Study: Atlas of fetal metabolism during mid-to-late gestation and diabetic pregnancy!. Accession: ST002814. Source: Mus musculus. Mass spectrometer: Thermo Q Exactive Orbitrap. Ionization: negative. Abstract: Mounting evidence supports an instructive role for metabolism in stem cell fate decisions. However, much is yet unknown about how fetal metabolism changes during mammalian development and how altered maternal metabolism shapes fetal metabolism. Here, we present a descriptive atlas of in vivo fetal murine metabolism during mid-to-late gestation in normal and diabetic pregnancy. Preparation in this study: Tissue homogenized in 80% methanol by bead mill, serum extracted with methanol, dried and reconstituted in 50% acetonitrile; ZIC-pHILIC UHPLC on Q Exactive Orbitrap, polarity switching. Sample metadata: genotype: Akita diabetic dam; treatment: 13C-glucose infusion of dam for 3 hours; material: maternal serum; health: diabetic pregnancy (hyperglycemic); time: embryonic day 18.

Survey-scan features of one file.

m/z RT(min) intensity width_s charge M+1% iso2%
181.021 3.88 3.5e4 31 - - -
417.958 3.88 2.0e4 16 - - -
479.122 3.88 1.9e4 48 - - -
129.999 3.88 1.8e4 58 - - -
142.086 3.88 1.4e4 23 - - -
190.070 3.94 2.9e5 60 - - -
292.139 3.94 1.5e5 44 - - -
182.897 3.94 1.3e5 60 - - -
139.050 3.94 1.1e5 44 - - -
175.023 3.94 9.4e4 47 - - -
373.052 3.94 8.9e4 38 - - -
165.959 3.94 6.3e4 50 - - -
203.031 3.94 6.0e4 44 - - -
88.039 3.94 5.7e4 85 - - -
164.014 3.94 5.0e4 38 - - -
389.048 3.94 4.6e4 31 - - -
93.016 3.94 3.9e4 113 - - -
179.010 3.94 3.5e4 44 - - -
169.060 3.94 2.0e4 20 - - -
183.026 3.99 9.1e4 56 - - -
147.043 3.99 8.1e4 38 - - -
392.137 3.99 4.4e4 41 - - -
74.023 3.99 4.0e4 47 - - -
272.964 4.04 1.9e5 15 - - -
218.995 4.04 1.8e5 38 - - -
182.988 4.04 1.2e5 45 - - -
274.961 4.04 7.1e4 15 - - -
166.039 4.04 6.6e4 47 - - -
185.514 4.04 5.4e4 51 - - -
164.092 4.04 5.3e4 31 - - -
181.075 4.04 4.9e4 44 - - -
312.071 4.04 4.5e4 41 - - -
103.024 4.04 3.6e4 58 - - -
250.144 4.04 2.5e4 92 - - -
82.952 4.09 2.9e5 34 - - -
92.044 4.09 2.8e5 9 - - -
181.025 4.09 1.8e5 63 - - -
182.934 4.09 1.4e5 60 - - -
329.038 4.09 7.3e4 28 - - -
246.080 4.09 7.0e4 34 - - -
296.098 4.09 5.8e4 44 - - -
377.104 4.09 5.3e4 38 - - -
427.133 4.09 5.2e4 25 - - -
198.023 4.09 5.0e4 47 - - -
166.029 4.09 4.8e4 250 - - -
191.074 4.09 4.5e4 51 - - -
208.060 4.09 4.1e4 31 - - -
160.039 4.09 4.0e4 57 - - -
182.979 4.09 3.9e4 18 - - -
177.075 4.09 3.7e4 95 - - -
215.127 4.09 3.7e4 67 - - -
137.026 4.09 3.0e4 95 - - -
328.106 4.09 3.0e4 32 - - -
372.037 4.09 2.8e4 38 - - -
148.060 4.09 2.4e4 25 - - -
92.027 4.14 2.2e5 22 - - -
92.039 4.14 2.1e5 15 - - -
115.002 4.14 9.9e4 54 - - -
287.020 4.14 8.2e4 18 - - -
84.950 4.14 8.0e4 34 - - -
105.043 4.14 8.0e4 54 - - -
342.090 4.14 6.2e4 53 - - -
103.031 4.14 3.7e4 31 - - -
182.947 4.14 3.6e4 54 - - -
208.974 4.14 3.2e4 44 - - -
249.148 4.14 2.8e4 110 - - -
135.028 4.14 2.7e4 38 - - -
189.054 4.19 5.3e5 28 1 12 63
89.019 4.19 4.5e5 22 1 14 46
112.959 4.19 7.0e4 275 - - -
166.076 4.19 5.4e4 78 - - -
298.159 4.19 4.9e4 44 - - -
206.995 4.19 4.1e4 44 - - -
164.094 4.19 3.8e4 28 - - -
187.107 4.19 3.7e4 28 - - -
267.058 4.19 3.6e4 22 - - -
220.145 4.19 2.9e4 38 - - -
190.022 4.19 2.6e4 12 - - -
164.049 4.19 2.5e4 18 - - -
71.012 4.24 2.6e5 47 - - -
92.040 4.24 1.4e5 25 - - -
239.039 4.24 1.3e5 37 - - -
103.050 4.24 1.3e5 50 - - -
279.067 4.24 1.3e5 25 - - -
92.038 4.24 1.2e5 28 - - -
412.101 4.24 1.2e5 28 - - -
115.019 4.24 9.9e4 37 - - -
197.030 4.24 9.6e4 47 - - -
93.034 4.24 9.2e4 28 - - -
179.054 4.24 8.2e4 40 - - -
93.037 4.24 7.7e4 31 - - -
278.070 4.24 4.6e4 37 - - -
94.969 4.24 3.9e4 204 - - -
198.034 4.24 3.8e4 31 - - -
410.155 4.24 3.8e4 25 - - -
343.093 4.24 3.7e4 28 - - -
293.142 4.24 3.7e4 47 - - -
201.056 4.29 3.4e5 34 1 19 10
90.035 4.29 3.3e5 31 1 12 109
193.060 4.29 3.3e5 28 - - -
263.022 4.29 2.9e5 28 - - -
199.037 4.29 2.6e5 47 - - -
168.048 4.29 1.3e5 290 - - -
239.091 4.29 1.1e5 60 - - -
200.060 4.29 1.0e5 34 - - -
94.048 4.29 8.8e4 22 - - -
328.044 4.29 8.0e4 37 - - -
110.034 4.29 7.6e4 43 - - -
236.092 4.29 7.1e4 28 - - -
133.030 4.29 6.5e4 40 - - -
216.086 4.29 6.2e4 54 - - -
149.054 4.29 5.8e4 25 - - -
339.081 4.29 5.6e4 40 - - -
187.023 4.29 5.5e4 28 - - -
166.041 4.29 5.2e4 31 - - -
211.007 4.29 5.0e4 31 - - -
191.070 4.29 4.7e4 22 - - -
317.015 4.29 3.2e4 31 - - -
350.107 4.29 2.4e4 44 - - -
183.041 4.35 3.3e5 50 - - -
89.027 4.35 3.3e5 34 - - -
233.082 4.35 2.9e5 31 1 19 56
192.066 4.35 1.3e5 34 - - -
188.059 4.35 1.2e5 28 - - -
142.086 4.35 1.0e5 34 - - -
92.046 4.35 9.0e4 31 - - -
150.021 4.35 7.8e4 47 - - -
103.027 4.35 6.9e4 25 - - -
162.021 4.35 5.6e4 34 - - -
223.038 4.35 5.6e4 25 - - -
338.035 4.35 5.6e4 37 - - -
238.091 4.35 4.6e4 31 - - -
187.067 4.35 4.2e4 25 - - -
165.021 4.35 4.1e4 31 - - -
238.042 4.35 4.0e4 22 - - -
194.995 4.35 3.6e4 13 - - -
244.118 4.35 3.1e4 22 - - -
160.948 4.35 3.0e4 129 - - -
215.102 4.35 2.9e4 50 - - -
203.070 4.35 2.7e4 22 - - -
245.077 4.40 5.4e5 43 - - -
92.056 4.40 5.3e5 37 - - -
89.011 4.40 4.9e5 40 1 13 33
288.985 4.40 4.2e5 28 1 9 8
221.011 4.40 3.5e5 25 - - -
250.038 4.40 3.3e5 37 1 14 -
224.021 4.40 2.1e5 22 - - -
170.995 4.40 2.0e5 156 - - -
226.082 4.40 2.0e5 38 1 13 -
270.974 4.40 2.0e5 31 - - -
130.080 4.40 1.3e5 22 - - -
287.988 4.40 1.1e5 22 - - -
174.075 4.40 9.5e4 31 - - -
167.064 4.40 6.9e4 31 - - -
232.086 4.40 6.6e4 31 - - -
192.996 4.40 6.5e4 37 - - -
238.107 4.40 6.5e4 95 - - -
236.084 4.40 6.0e4 43 - - -
353.032 4.40 5.8e4 25 - - -
381.201 4.40 4.9e4 142 - - -
172.060 4.40 4.9e4 117 - - -
225.086 4.40 4.9e4 117 - - -
294.992 4.40 4.8e4 50 - - -
170.100 4.40 4.7e4 46 - - -
118.049 4.40 4.4e4 59 - - -
96.007 4.40 4.2e4 134 - - -
165.996 4.40 4.1e4 63 - - -
258.078 4.40 3.4e4 25 - - -
151.038 4.40 3.4e4 44 - - -
185.055 4.40 3.2e4 47 - - -
224.081 4.40 3.0e4 241 - - -
178.016 4.40 2.7e4 34 - - -
130.068 4.45 2.1e5 16 - - -
92.045 4.45 1.7e5 34 - - -
219.076 4.45 1.4e5 31 - - -
182.990 4.45 1.4e5 40 - - -
159.028 4.45 1.0e5 41 - - -
192.032 4.45 1.0e5 28 - - -
291.995 4.45 1.0e5 25 - - -
145.012 4.45 8.5e4 28 - - -
174.039 4.45 8.0e4 43 - - -
291.088 4.45 6.0e4 19 - - -
130.065 4.45 4.9e4 56 - - -
182.995 4.45 4.6e4 22 - - -
376.170 4.45 3.6e4 16 - - -
135.943 4.45 3.1e4 31 - - -
241.101 4.45 3.0e4 19 - - -
336.071 4.51 2.5e5 56 1 29 15
130.101 4.51 2.4e5 12 - - -
172.956 4.51 2.0e5 31 - - -
207.076 4.51 2.0e5 22 - - -
155.044 4.51 1.9e5 25 - - -
202.107 4.51 1.7e5 44 - - -
130.091 4.51 1.6e5 37 - - -
161.044 4.51 1.5e5 62 - - -
90.029 4.51 1.5e5 19 - - -
130.090 4.51 1.4e5 31 - - -
74.023 4.51 1.2e5 22 - - -
96.976 4.51 1.1e5 244 - - -
131.083 4.51 7.2e4 44 - - -
269.978 4.51 6.5e4 28 - - -
170.078 4.51 6.4e4 22 - - -
194.044 4.51 5.9e4 22 - - -
269.124 4.51 5.9e4 37 - - -
78.994 4.51 5.8e4 28 - - -
190.059 4.51 5.4e4 13 - - -
164.034 4.51 5.0e4 34 - - -
205.089 4.51 5.0e4 38 - - -
256.027 4.51 4.2e4 22 - - -
154.049 4.51 4.0e4 22 - - -
199.090 4.51 3.7e4 25 - - -
154.946 4.51 3.5e4 31 - - -
243.122 4.51 3.3e4 34 - - -
151.980 4.51 3.1e4 25 - - -
310.128 4.51 2.8e4 37 - - -
130.124 4.56 2.2e5 25 - - -
197.020 4.56 1.5e5 37 - - -
169.016 4.56 9.7e4 19 - - -
230.113 4.56 8.6e4 38 - - -
270.100 4.56 7.5e4 22 - - -
347.109 4.56 6.2e4 31 - - -
304.051 4.56 6.0e4 19 - - -
89.003 4.56 5.9e4 43 - - -
130.092 4.56 5.8e4 41 - - -
151.005 4.56 5.6e4 22 - - -
301.999 4.56 4.4e4 19 - - -
324.164 4.56 3.7e4 16 - - -
239.066 4.56 3.5e4 31 - - -
286.089 4.56 3.4e4 19 - - -
173.983 4.56 3.1e4 25 - - -
292.102 4.56 2.8e4 25 - - -
127.038 4.56 2.6e4 80 - - -
92.043 4.61 4.0e5 28 - - -
92.036 4.61 1.7e5 47 - - -
264.108 4.61 1.7e5 37 - - -
160.096 4.61 1.6e5 37 - - -
158.117 4.61 1.3e5 41 - - -
184.060 4.61 9.1e4 53 - - -
217.051 4.61 8.6e4 19 - - -
348.089 4.61 7.9e4 25 - - -
175.017 4.61 7.6e4 44 - - -
131.044 4.61 5.9e4 31 - - -
237.090 4.61 5.0e4 59 - - -
231.097 4.61 3.8e4 37 - - -
165.031 4.61 3.6e4 34 - - -
154.060 4.61 3.4e4 37 - - -
336.897 4.61 3.1e4 47 - - -
276.090 4.61 3.1e4 28 - - -
308.072 4.66 1.9e5 19 - - -
130.080 4.66 1.6e5 22 - - -
220.091 4.66 1.6e5 31 1 20 -
310.095 4.66 1.5e5 44 1 18 -
181.035 4.66 1.3e5 31 - - -
130.105 4.66 1.3e5 34 - - -
115.002 4.66 9.4e4 53 - - -
247.092 4.66 8.1e4 37 - - -
184.933 4.66 4.8e4 121 - - -
242.102 4.66 4.2e4 56 - - -
306.056 4.66 4.1e4 12 - - -
291.039 4.66 3.4e4 28 - - -
210.079 4.66 2.5e4 16 - - -
236.978 4.66 2.4e4 12 - - -
85.003 4.66 2.0e4 28 - - -
280.077 4.71 1.4e5 22 - - -
176.055 4.71 1.2e5 37 - - -
144.974 4.71 8.8e4 53 - - -
259.067 4.71 8.5e4 19 - - -
300.119 4.71 6.9e4 28 - - -
200.103 4.71 6.1e4 34 - - -
200.051 4.71 4.4e4 13 - - -
184.096 4.71 2.7e4 25 - - -
213.011 4.71 2.4e4 13 - - -
130.101 4.76 2.8e5 37 - - -
130.126 4.76 1.9e5 44 - - -
92.010 4.76 1.7e5 31 - - -
236.051 4.76 1.6e5 22 - - -
273.075 4.76 1.5e5 28 - - -
179.066 4.76 9.1e4 25 - - -
90.004 4.76 6.6e4 31 - - -
101.979 4.76 4.5e4 16 - - -
91.007 4.76 3.9e4 31 - - -
251.031 4.76 3.9e4 13 - - -
212.058 4.76 3.7e4 22 - - -
150.016 4.76 3.4e4 22 - - -
111.018 4.82 2.4e5 28 - - -
182.971 4.82 8.9e4 68 - - -
283.132 4.82 6.3e4 25 - - -
130.095 4.82 6.0e4 22 - - -
253.077 4.82 5.9e4 22 - - -
112.022 4.82 5.7e4 28 - - -
276.046 4.82 5.4e4 31 - - -
134.081 4.82 4.5e4 41 - - -
341.118 4.82 4.1e4 25 - - -
293.109 4.82 3.7e4 16 - - -
124.982 4.82 3.4e4 13 - - -
444.197 4.82 3.2e4 28 - - -
134.971 4.82 2.9e4 22 - - -
182.048 4.82 2.6e4 19 - - -
190.081 4.87 2.8e5 25 - - -
201.112 4.87 1.7e5 31 - - -
130.103 4.87 1.6e5 28 - - -
156.011 4.87 1.5e5 31 - - -
278.123 4.87 1.0e5 34 1 20 -
191.084 4.87 9.9e4 25 - - -
188.035 4.87 9.0e4 16 - - -
157.015 4.87 5.8e4 31 - - -
148.022 4.87 5.8e4 16 - - -
130.075 4.87 5.4e4 22 - - -
218.044 4.87 5.1e4 31 - - -
225.075 4.87 5.1e4 19 - - -
233.020 4.87 4.7e4 13 - - -
244.031 4.87 4.6e4 25 - - -
127.050 4.87 4.4e4 31 - - -
100.039 4.87 4.2e4 37 - - -
322.007 4.87 3.9e4 13 - - -
182.944 4.87 3.7e4 25 - - -
192.087 4.87 3.7e4 19 - - -
169.060 4.87 3.6e4 25 - - -
232.026 4.87 3.6e4 31 - - -
182.950 4.87 3.5e4 28 - - -
209.053 4.87 3.4e4 16 - - -
185.092 4.87 2.9e4 46 - - -
102.062 4.87 2.9e4 134 - - -
125.070 4.87 2.3e4 16 - - -
170.044 4.87 2.0e4 22 - - -
126.018 4.92 3.1e5 22 1 13 10
150.038 4.92 1.8e5 22 - - -
317.099 4.92 1.1e5 25 - - -
153.029 4.92 5.1e4 25 - - -
145.998 4.92 4.7e4 19 - - -
187.003 4.92 4.0e4 13 - - -
131.008 4.92 3.8e4 25 - - -
189.086 4.92 3.7e4 25 - - -
284.143 4.92 3.5e4 28 - - -
188.068 4.92 2.1e4 19 - - -
266.062 4.97 1.6e5 15 - - -
74.023 4.97 9.1e4 34 - - -
209.040 4.97 8.3e4 19 - - -
406.196 4.97 5.0e4 15 - - -
260.113 4.97 4.3e4 31 - - -
231.022 4.97 4.0e4 16 - - -
148.090 4.97 3.8e4 22 - - -
137.023 4.97 3.7e4 34 - - -
182.011 4.97 3.7e4 28 - - -
187.140 4.97 2.8e4 19 - - -
211.107 4.97 2.7e4 50 - - -
166.110 4.97 2.3e4 53 - - -
215.091 4.97 2.0e4 15 - - -
320.160 5.03 4.9e5 19 1 15 -
225.063 5.03 3.5e5 19 1 12 -
203.066 5.03 2.4e5 22 - - -
414.169 5.03 1.9e5 19 1 19 -
206.044 5.03 1.7e5 28 - - -
216.097 5.03 1.5e5 19 - - -
235.952 5.03 1.3e5 34 - - -
183.029 5.03 1.2e5 86 - - -
429.152 5.03 1.2e5 16 - - -
495.117 5.03 1.1e5 31 1 27 -
139.005 5.03 9.6e4 22 - - -
288.059 5.03 9.1e4 15 - - -
203.112 5.03 7.3e4 34 - - -
203.048 5.03 7.1e4 16 - - -
203.157 5.03 6.3e4 25 - - -
279.093 5.03 5.5e4 12 - - -
269.040 5.03 5.3e4 22 - - -
241.037 5.03 5.1e4 18 - - -
265.056 5.03 3.9e4 12 - - -
146.091 5.03 3.9e4 13 - - -
215.055 5.03 2.3e4 34 - - -
82.028 5.03 2.3e4 15 - - -
305.069 5.08 2.2e5 31 1 11 -
142.990 5.08 1.5e5 15 - - -
284.061 5.08 1.4e5 12 - - -
283.077 5.08 1.2e5 12 - - -
130.049 5.08 1.0e5 40 - - -
145.060 5.08 9.4e4 31 - - -
230.102 5.08 8.7e4 22 - - -
176.001 5.08 7.6e4 22 - - -
173.538 5.08 6.7e4 37 - - -
182.055 5.08 6.6e4 15 - - -
407.170 5.08 6.5e4 12 - - -
116.049 5.08 6.5e4 34 - - -
125.026 5.08 6.1e4 15 - - -
340.129 5.08 5.2e4 12 - - -
236.003 5.08 4.8e4 31 - - -
204.079 5.08 3.7e4 31 - - -
142.065 5.08 3.5e4 25 - - -
95.004 5.08 3.2e4 124 - - -
329.102 5.08 3.1e4 28 - - -
209.011 5.08 2.5e4 12 - - -
195.043 5.08 1.9e4 34 - - -
222.069 5.13 4.6e5 31 - - -
126.903 5.13 4.0e5 19 - - -
136.039 5.13 3.8e5 31 1 10 -
224.075 5.13 3.7e5 28 - - -
227.085 5.13 3.7e5 28 - - -
223.072 5.13 3.3e5 31 - - -
373.001 5.13 3.1e5 12 - - -
254.014 5.13 2.1e5 15 - - -
313.070 5.13 1.9e5 12 - - -
